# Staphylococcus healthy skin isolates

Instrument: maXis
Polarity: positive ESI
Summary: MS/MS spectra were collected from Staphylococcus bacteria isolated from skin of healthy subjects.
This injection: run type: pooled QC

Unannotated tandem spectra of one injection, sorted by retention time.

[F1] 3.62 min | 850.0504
297.9393|458, 320.8491|601, 411.9226|563, 451.9561|894, 563.9757|811
655.9780|480, 675.9632|991, 675.9959|1066, 676.9740|826, 695.9807|630
807.9949|10000, 808.9938|1652, 810.0606|488, 850.0450|4714

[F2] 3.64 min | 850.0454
245.9358|525, 246.9214|712, 248.9203|412, 287.9730|435, 339.9172|361
471.9499|339, 523.9439|424, 543.9733|412, 563.9707|745, 675.9780|1271
695.9821|384, 808.0009|10000, 808.9354|446, 809.0087|1514

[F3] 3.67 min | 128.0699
88.9450|2161, 115.8986|551, 128.0733|10000

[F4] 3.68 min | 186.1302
102.0534|1312, 107.0511|1041, 114.0960|1381, 123.0574|883, 128.0176|792
137.1204|1267, 144.0005|1267, 146.1106|1538, 163.0825|860, 163.1161|10000
164.1121|1177, 181.1252|1403, 181.9780|1222, 186.1323|5703

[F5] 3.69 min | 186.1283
93.0372|1267, 127.0874|1493, 145.1073|1240, 162.1250|1605, 162.9906|1633
163.1110|10000, 163.8980|1493, 181.1254|958, 184.1180|1465

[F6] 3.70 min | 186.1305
79.0229|1523, 85.0682|1696, 93.0279|1425, 162.1007|1204, 163.1161|10000
164.1035|1130, 169.0779|786, 181.1222|1130, 182.1313|1155, 186.1315|5063

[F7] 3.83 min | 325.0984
115.0402|536, 142.0591|863, 156.0156|1904, 167.1763|759, 170.0899|685
259.1119|551, 265.1796|848, 267.2187|1131, 267.2662|565, 272.8469|714
273.0822|923, 285.2842|565, 294.1794|1116, 325.0948|10000

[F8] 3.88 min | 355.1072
197.1654|1382, 243.0886|1578, 244.0978|1365, 259.1232|10000, 260.1248|1168
261.1278|1217, 304.9995|1086, 305.0688|6416, 306.0390|1102, 306.0709|1464
307.0306|1151, 322.9442|1102, 323.0778|6152, 355.1053|3191

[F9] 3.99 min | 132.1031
131.8618|1053, 132.1052|10000

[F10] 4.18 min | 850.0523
175.9908|1230, 185.9567|1105, 248.9234|907, 286.8368|573, 319.9387|720
348.9913|814, 359.9346|1011, 431.9612|677, 543.9658|677, 635.9772|970
675.9350|928, 676.0089|1752, 808.0043|10000, 808.9969|3181

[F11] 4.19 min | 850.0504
236.9609|1475, 299.9235|712, 319.9281|1012, 359.9321|600, 431.9486|935
451.9623|592, 563.9644|755, 607.9684|575, 675.9777|1527, 693.9915|600
807.8860|712, 807.9926|10000, 808.9703|1501, 850.0427|4778

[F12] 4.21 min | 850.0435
212.9211|607, 436.9527|676, 451.9625|739, 471.9395|676, 541.9699|572
543.9554|621, 575.7056|502, 655.9675|739, 656.9764|502, 675.9913|1324
677.9543|704, 807.9986|10000, 809.0080|1638, 850.0378|4875

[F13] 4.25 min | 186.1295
127.0856|4534, 140.1135|4417, 162.1031|2092, 163.1172|10000, 173.9882|2325
180.0062|1977, 181.0106|3547, 181.1283|5117, 186.1312|4184

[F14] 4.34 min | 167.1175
107.0238|1685, 120.0849|734, 143.9972|1250, 149.0069|897, 149.0482|788
161.9997|2827, 167.1185|10000

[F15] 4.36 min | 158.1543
102.0949|786, 121.1046|1074, 158.1508|10000

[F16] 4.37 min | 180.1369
113.0702|10000

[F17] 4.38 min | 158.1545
102.0894|1161, 143.0141|471, 151.9724|335, 158.1563|10000

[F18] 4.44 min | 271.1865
156.0129|1516, 211.1441|3003, 212.1518|1108, 229.2054|875, 253.2083|1108
271.1892|10000

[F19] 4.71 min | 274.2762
197.1079|4419, 234.0215|6049, 251.1039|10000

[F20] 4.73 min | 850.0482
154.9990|1125, 245.9359|1140, 299.9381|969, 340.9291|1068, 388.9649|1140
391.9230|997, 451.9514|1895, 543.9685|1125, 563.9673|1709, 675.9922|2537
807.8770|1666, 808.0068|10000, 808.9915|2208, 850.0560|4287

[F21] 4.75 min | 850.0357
236.9444|552, 282.1736|609, 359.0380|593, 416.9370|626, 451.8823|658
655.9903|593, 675.9739|1316, 695.9711|626, 807.7957|569, 807.8815|829
808.0036|10000, 808.9933|1487, 810.0247|1088, 850.0484|4004

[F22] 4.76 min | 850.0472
231.0896|537, 234.9640|522, 236.9288|460, 269.0286|467, 543.9609|857
563.9652|1558, 635.9605|475, 675.9882|966, 676.9908|864, 678.0040|483
741.6334|561, 808.0020|10000, 809.0031|2150, 850.0486|4253

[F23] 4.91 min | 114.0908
113.0731|1136, 114.0925|10000

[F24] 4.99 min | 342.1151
185.1165|1094, 240.1060|1080, 260.0424|1019, 268.0961|10000, 269.0557|1064
269.0994|2954, 276.0704|1499, 280.0638|1289, 286.1035|1169, 316.0909|1454
328.1080|930, 333.1050|1169, 334.0851|1049, 340.1380|914

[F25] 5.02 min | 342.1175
109.1004|782, 173.0829|959, 184.1150|1372, 212.1125|885, 213.1039|752
245.1150|826, 256.0446|885, 267.0331|767, 268.0656|1593, 268.0988|10000
269.1035|2330, 319.7436|1077, 328.0968|974, 334.0692|885

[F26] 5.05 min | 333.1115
86.0875|1329, 212.0951|1296, 240.0362|1070, 240.0704|1037, 258.0804|859
268.0969|10000, 269.0907|1556, 286.0960|875, 287.0644|843, 291.1383|843
294.0967|1248, 297.2400|875, 298.0689|745, 308.1017|2334

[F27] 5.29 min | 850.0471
175.9941|703, 182.9676|359, 236.9530|546, 339.9473|403, 411.9179|546
461.9558|359, 523.9775|418, 675.9799|994, 708.0143|516, 807.8616|1196
807.9983|10000, 809.0082|1458, 810.0175|553, 850.0380|3970

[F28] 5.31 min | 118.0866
97.9977|1478, 118.0890|10000

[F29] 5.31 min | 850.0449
279.9691|604, 299.9247|626, 317.9452|1499, 388.9692|626, 411.9323|745
452.9455|637, 471.9528|766, 563.9389|712, 573.8555|593, 655.9574|637
675.9725|1219, 807.9951|10000, 808.9987|3052, 850.0372|1791

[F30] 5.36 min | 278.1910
105.0710|1294, 115.1170|1343, 149.0219|870, 186.0301|945, 203.1620|448
233.1319|1915, 234.1429|1592, 259.0914|1368, 262.0555|423, 263.2164|870
278.1942|10000

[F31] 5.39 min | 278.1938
124.0867|5278, 167.0155|9722, 179.0875|5972, 219.2068|8056, 221.0933|5278
233.1100|2222, 233.1361|10000, 250.8954|2361, 256.9616|3056

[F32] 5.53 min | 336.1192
80.9548|5324, 127.0354|8068, 174.9786|6453, 180.1696|5000, 186.8242|6936
219.1394|6615, 251.9928|10000, 277.1697|2096, 331.1229|5483, 334.1632|7419

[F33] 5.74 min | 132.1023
105.0647|1232, 132.1043|10000

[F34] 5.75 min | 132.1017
86.0994|2058, 132.1003|10000

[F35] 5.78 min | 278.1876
80.9351|2592, 91.0551|815, 102.9541|4370, 149.0249|4073, 229.0654|3925
233.1366|10000, 234.1441|2518, 250.0076|1407

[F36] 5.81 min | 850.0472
216.9661|709, 245.9453|583, 248.9179|1500, 274.9469|760, 359.9359|740
431.9473|1010, 436.9731|594, 451.9383|802, 523.9411|709, 543.9626|583
675.5411|687, 675.9767|1760, 808.0024|10000, 809.0026|1323

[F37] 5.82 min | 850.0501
175.9877|1042, 327.9839|1000, 391.8967|889, 409.9632|931, 439.9831|833
543.9589|1819, 555.2247|847, 584.1327|1000, 676.0085|833, 677.0022|1028
807.9178|1208, 807.9970|10000, 809.0103|3167, 809.9910|1611

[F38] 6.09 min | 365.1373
80.9514|1315, 179.0413|883, 310.0834|822, 321.0958|452, 322.0214|411
327.9702|349, 339.1135|370, 365.1352|10000

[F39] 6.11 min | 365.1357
97.1040|462, 243.1010|760, 256.8133|805, 289.0996|745, 321.0931|924
336.9260|507, 345.1242|403, 363.2562|432, 365.1336|10000

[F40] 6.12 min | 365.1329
203.0531|918, 233.1216|506, 307.1034|649, 321.0436|1377, 339.0948|601
365.1358|10000

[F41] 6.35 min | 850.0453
247.9318|1055, 289.9888|1394, 301.1365|1243, 317.9265|1318, 354.0155|1093
370.9732|1036, 451.9636|1205, 543.9147|1224, 563.9667|1638, 739.9069|1149
807.9043|1544, 808.0054|10000, 808.9958|2524, 850.0488|4839

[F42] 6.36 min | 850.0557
175.9754|888, 243.9372|842, 332.9776|812, 411.9351|888, 433.9472|1072
435.9583|858, 460.9959|812, 635.9693|903, 675.9671|1164, 693.9844|1210
807.8885|1899, 808.0032|10000, 808.9933|2358, 850.0511|4517

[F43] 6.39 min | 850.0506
230.1544|551, 232.9329|666, 236.9433|757, 248.9128|861, 317.8538|551
319.9360|953, 369.9630|873, 451.9694|574, 675.9580|735, 807.8292|609
807.9997|10000, 809.0071|2343, 820.8888|620, 850.0416|4512

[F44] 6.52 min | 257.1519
133.0485|1715, 167.1492|1337, 196.8430|1337, 197.1266|1948, 198.1337|1163
222.8837|959, 257.1526|10000

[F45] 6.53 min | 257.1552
80.9478|2063, 136.0825|1328, 138.9071|1364, 197.1159|2238, 205.1958|1049
220.0098|1259, 257.1541|10000

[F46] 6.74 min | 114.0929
113.9684|1644, 114.0910|10000

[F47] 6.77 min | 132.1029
86.0997|2177, 99.2890|517, 128.9511|2472, 132.1040|10000

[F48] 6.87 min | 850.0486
245.9294|1467, 247.1202|1614, 258.9667|1394, 267.9183|1516, 291.9413|1931
319.9299|3081, 320.1595|1345, 327.9886|1956, 419.9959|1345, 543.9464|1614
675.9828|2469, 694.0186|1907, 695.9865|1711, 808.0044|10000

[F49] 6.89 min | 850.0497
198.8474|980, 299.2546|1020, 341.9081|1432, 359.7769|1020, 431.9108|1608
437.2094|1392, 543.9513|1372, 675.9940|1294, 693.9840|1137, 807.8950|1177
808.0114|10000, 808.9932|5137, 810.0238|1471, 850.0538|4177

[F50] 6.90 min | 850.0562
245.9374|1604, 292.9322|1081, 299.9180|1135, 319.9322|1117, 339.9429|973
351.9972|991, 357.9465|1495, 451.9594|1081, 675.9906|1388, 676.9827|1207
807.9349|1586, 808.0015|10000, 808.9852|2883, 850.0571|4541

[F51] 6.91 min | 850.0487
246.9188|649, 277.9472|637, 298.9077|649, 299.9201|1061, 316.9404|837
319.9331|1097, 472.9790|896, 523.9826|637, 605.2208|602, 765.9636|625
807.9326|849, 808.0060|10000, 809.0083|2217, 850.0485|3550

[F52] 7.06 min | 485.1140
181.0802|1392, 194.8495|739, 207.0382|978, 225.0654|1696, 229.9631|913
267.0203|935, 288.0213|1543, 299.0800|1000, 300.0623|1826, 301.0627|717
302.0589|804, 373.0992|891, 463.2122|696, 485.1149|10000

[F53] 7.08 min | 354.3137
142.9482|1771, 245.2280|1882, 254.2198|701, 293.2519|1292, 297.2561|1365
298.1343|2030, 313.2784|1292, 331.3064|10000, 337.0840|1292, 349.3047|1919
354.3187|5977

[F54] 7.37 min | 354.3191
227.0814|1696, 283.2320|1201, 297.1345|1661, 307.0673|1237, 313.1750|1696
313.2305|1307, 313.2910|1555, 323.6522|1802, 331.3008|10000, 331.3490|424
331.7091|601, 332.2970|3569, 354.3152|6147

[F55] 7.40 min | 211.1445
211.0706|201, 211.1409|10000, 211.1716|604

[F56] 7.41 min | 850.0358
228.9081|1197, 236.9515|1197, 245.9388|1016, 285.2113|901, 319.9554|1180
543.9290|1066, 543.9734|1082, 655.9671|967, 675.9808|1443, 781.3083|1115
808.0070|10000, 808.9856|1410, 809.0226|1509, 850.0284|2803

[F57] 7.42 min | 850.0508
227.9307|1503, 228.9139|2056, 246.9213|1002, 299.9282|1243, 413.3217|864
451.9399|950, 462.0135|1071, 563.9385|967, 675.9805|1814, 807.8965|1520
807.9949|10000, 809.0099|3904, 811.0045|916, 850.0458|3853

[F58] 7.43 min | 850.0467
228.9110|1392, 230.9135|1290, 238.9670|1472, 249.8984|1089, 317.9406|1109
337.9447|1109, 357.9551|1109, 451.9560|2561, 523.9549|1351, 675.9854|2822
808.0089|10000, 808.9913|1512, 847.4737|1109, 850.0526|3206

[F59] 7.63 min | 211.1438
98.0535|731, 183.1540|2384, 195.1332|884, 211.1409|10000

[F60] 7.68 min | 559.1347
207.0332|1885, 223.0661|911, 227.0390|1790, 249.1185|1342, 268.9832|862
273.1667|911, 288.0017|1054, 299.0587|2141, 302.0813|878, 357.0565|878
373.0744|1246, 373.1046|2365, 445.1156|1022, 559.1304|10000

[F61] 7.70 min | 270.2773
181.1131|903, 270.2773|10000

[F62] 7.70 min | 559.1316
209.0690|2036, 224.0582|1418, 227.0282|1709, 268.9942|1891, 291.1914|1709
302.0564|1490, 357.0746|2109, 359.0565|1382, 371.1014|5200, 372.1068|1600
373.0904|3091, 374.0965|3237, 375.0690|2036, 559.1326|10000

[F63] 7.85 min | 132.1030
86.0960|1890, 121.9718|1234, 132.1035|10000

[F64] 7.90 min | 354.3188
95.0184|2076, 97.1044|1626, 99.0646|1488, 117.0751|2318, 135.0885|1937
147.0876|1730, 194.0932|1765, 222.0172|1592, 242.2113|1937, 313.2896|3218
331.1906|1765, 331.2639|1592, 331.2990|7925, 354.3197|10000

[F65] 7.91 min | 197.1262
180.0995|1030, 197.1289|10000

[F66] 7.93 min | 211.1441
211.0998|1722, 211.1431|10000

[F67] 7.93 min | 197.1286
80.9487|1190, 98.0365|874, 169.1113|461, 169.1347|1771, 179.1157|1577
197.1311|10000

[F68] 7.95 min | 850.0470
236.9519|1434, 246.9418|1075, 266.9310|925, 299.2630|1094, 534.0706|1132
563.9608|1000, 564.2390|1000, 595.4662|1019, 675.9837|1925, 762.4541|981
764.4708|1075, 807.9042|906, 808.0032|10000, 808.9728|1925

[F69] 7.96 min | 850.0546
196.0750|947, 234.9247|963, 247.0049|722, 337.9328|737, 368.9417|797
522.9421|797, 563.9526|917, 675.9713|1534, 675.9973|1444, 807.8715|1053
807.9303|2030, 808.0089|10000, 809.0070|1399, 850.0468|4302

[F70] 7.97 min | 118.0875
118.0878|10000, 118.3699|416

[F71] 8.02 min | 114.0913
114.0588|1157, 114.0937|10000, 114.3809|448

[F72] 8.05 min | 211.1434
114.0954|1282, 211.1462|10000

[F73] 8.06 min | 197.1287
98.0162|715, 155.0777|553, 169.1180|756, 169.1389|1039, 197.1323|10000

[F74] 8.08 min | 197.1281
109.7621|1126, 197.1313|10000

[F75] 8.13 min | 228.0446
80.9529|2820, 181.0899|2316, 201.1706|1107, 228.0443|10000

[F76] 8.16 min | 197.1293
82.9475|10000, 141.1440|6461, 143.8457|8002, 169.1306|9076

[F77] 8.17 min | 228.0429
82.9453|6202, 151.1535|4937, 154.1096|5570, 154.1579|6834, 164.9355|4937
181.0906|4812, 191.1592|7215, 210.1680|6327, 211.1130|10000

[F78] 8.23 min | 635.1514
224.1373|587, 225.0555|1635, 235.2545|712, 247.1667|643, 269.0040|587
299.0816|852, 358.0655|810, 373.0888|1215, 375.0957|629, 511.9150|601
596.9694|726, 620.6437|936, 633.1473|10000, 635.1432|6577

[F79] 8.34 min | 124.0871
124.0870|10000, 124.3047|407

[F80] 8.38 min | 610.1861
221.0855|1343, 285.0184|2473, 286.0100|1727, 287.0027|1259, 299.0602|3879
346.9744|1685, 355.0723|10000, 355.2686|1194, 356.0739|3369, 357.0674|1514
401.0124|1088, 417.0266|1450, 418.9419|1300, 610.1898|4243

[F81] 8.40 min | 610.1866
222.0833|1536, 239.0837|2751, 240.1002|1813, 266.9930|2581, 270.9817|1237
283.0430|1727, 285.0061|2600, 299.0557|1237, 344.9863|1727, 355.0651|7163
356.0160|1343, 356.0695|4009, 415.0164|1705, 610.1828|10000

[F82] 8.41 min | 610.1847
239.0938|5142, 266.9966|3682, 268.0008|1708, 268.9767|1613, 281.0478|1670
285.0062|2979, 299.0666|2600, 300.0664|1650, 355.0773|8936, 356.0696|3662
357.0644|3169, 400.9892|1613, 418.9963|2751, 610.1875|10000

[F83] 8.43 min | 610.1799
221.0894|1569, 239.0926|3245, 240.1024|1428, 266.9974|2810, 285.0037|4502
299.0598|3804, 301.0592|1957, 355.0198|1351, 355.0706|9858, 356.0724|2561
357.0562|2546, 371.1023|1289, 373.0821|3091, 610.1845|10000

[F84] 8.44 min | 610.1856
239.0841|3660, 240.0939|2903, 266.9946|1897, 268.9803|2277, 285.0041|2878
286.0050|1986, 299.0579|8481, 303.0097|2142, 355.0231|1875, 355.0706|10000
356.0717|5288, 415.0397|2142, 420.9680|1897, 610.1832|8994

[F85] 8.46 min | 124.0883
123.0559|501, 123.0876|1299, 124.0645|2529, 124.0883|10000

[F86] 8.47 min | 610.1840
167.0476|1414, 239.0836|1787, 240.0885|1289, 266.9938|1595, 285.0113|3110
286.0112|1267, 299.0634|2455, 300.0466|1052, 355.0718|10000, 356.0709|2466
373.0826|1776, 400.9876|1301, 418.9911|1052, 610.1818|7886

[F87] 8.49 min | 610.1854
157.1267|766, 221.0740|903, 239.0941|1996, 270.9754|1276, 299.0621|3574
301.0580|1094, 355.0282|839, 355.0730|7402, 356.0455|984, 356.0745|2717
357.0659|1249, 373.0688|1641, 416.0428|839, 610.1834|10000

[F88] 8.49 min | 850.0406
155.9823|573, 245.9541|605, 253.9855|499, 258.9549|637, 391.9376|605
411.9637|573, 470.8819|828, 471.9535|998, 523.9480|1189, 543.9717|626
675.9703|817, 807.7060|658, 807.9935|10000, 809.0071|1985

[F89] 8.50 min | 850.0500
257.9337|873, 299.9195|1098, 319.9455|1204, 344.9271|720, 391.9328|709
500.9541|909, 543.9740|838, 559.8878|886, 671.8602|956, 807.9522|3755
808.0036|10000, 808.9788|1287, 809.0300|732, 850.0377|4026

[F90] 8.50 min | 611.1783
167.0256|2544, 239.0885|3831, 267.0023|2544, 267.9870|2456, 285.0055|6636
286.0020|2925, 299.0689|4414, 300.0573|2076, 355.0702|10000, 356.0664|7896
357.0602|3245, 357.0891|2690, 415.0373|2661, 611.1817|6313

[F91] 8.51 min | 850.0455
191.1232|568, 236.9537|537, 246.9224|483, 359.9418|629, 373.0861|507
543.9606|721, 563.9531|721, 635.9514|514, 675.9418|461, 807.8601|975
808.0054|10000, 808.9202|683, 809.0034|1312, 850.0530|3784
